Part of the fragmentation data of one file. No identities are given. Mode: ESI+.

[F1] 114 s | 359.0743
359.074 [999]

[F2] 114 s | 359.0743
359.073 [999] | 245.912 [42] | 242.056 [49] | 202.200 [54] | 167.206 [48]

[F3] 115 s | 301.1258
301.126 [999]

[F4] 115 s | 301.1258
301.126 [999] | 107.573 [21] | 96.835 [112] | 82.141 [20] | 72.488 [49]

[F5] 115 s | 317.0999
317.100 [999]

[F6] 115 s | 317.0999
317.097 [999] | 164.873 [242] | 121.028 [290] | 61.898 [191]

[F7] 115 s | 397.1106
397.111 [999]

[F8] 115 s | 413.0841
413.084 [999]

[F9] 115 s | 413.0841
413.085 [999] | 173.896 [75]

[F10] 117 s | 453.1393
453.139 [999]

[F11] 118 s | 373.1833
373.183 [999]

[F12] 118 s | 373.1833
373.184 [999] | 147.338 [25] | 135.203 [26] | 116.548 [30] | 108.595 [26] | 103.333 [27] | 98.701 [25] | 96.838 [31] | 96.833 [30] | 80.117 [29] | 59.523 [29] | 59.334 [27]

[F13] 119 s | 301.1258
301.126 [999]

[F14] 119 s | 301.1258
301.126 [999] | 139.039 [30] | 89.864 [15]

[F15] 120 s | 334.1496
334.150 [999]

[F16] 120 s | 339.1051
339.105 [999]

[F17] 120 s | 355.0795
355.079 [999] | 353.085 [208]

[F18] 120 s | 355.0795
302.676 [498] | 289.132 [415] | 285.011 [955] | 242.804 [387] | 91.058 [999] | 73.048 [817] | 61.964 [358]

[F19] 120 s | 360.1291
360.129 [999] | 359.132 [38]

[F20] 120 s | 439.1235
439.124 [999]

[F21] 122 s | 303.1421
303.142 [999]

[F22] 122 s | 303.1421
303.142 [999] | 273.539 [44] | 118.863 [41] | 96.835 [72] | 80.914 [39] | 65.267 [43] | 50.596 [38]

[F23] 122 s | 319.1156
319.115 [999] | 317.121 [144]

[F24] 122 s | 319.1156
319.116 [999] | 265.795 [187] | 142.135 [188] | 90.945 [175] | 63.920 [215]

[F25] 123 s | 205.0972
205.097 [999]

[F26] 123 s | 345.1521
345.152 [999]

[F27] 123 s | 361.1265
361.126 [999] | 359.132 [20]

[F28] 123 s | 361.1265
361.125 [999] | 261.974 [22] | 182.055 [22] | 146.053 [22] | 145.050 [45] | 128.043 [35] | 127.039 [59] | 97.029 [41] | 86.032 [25] | 85.029 [85]

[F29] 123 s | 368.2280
368.228 [999]

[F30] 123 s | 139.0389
139.039 [999] | 135.044 [27]
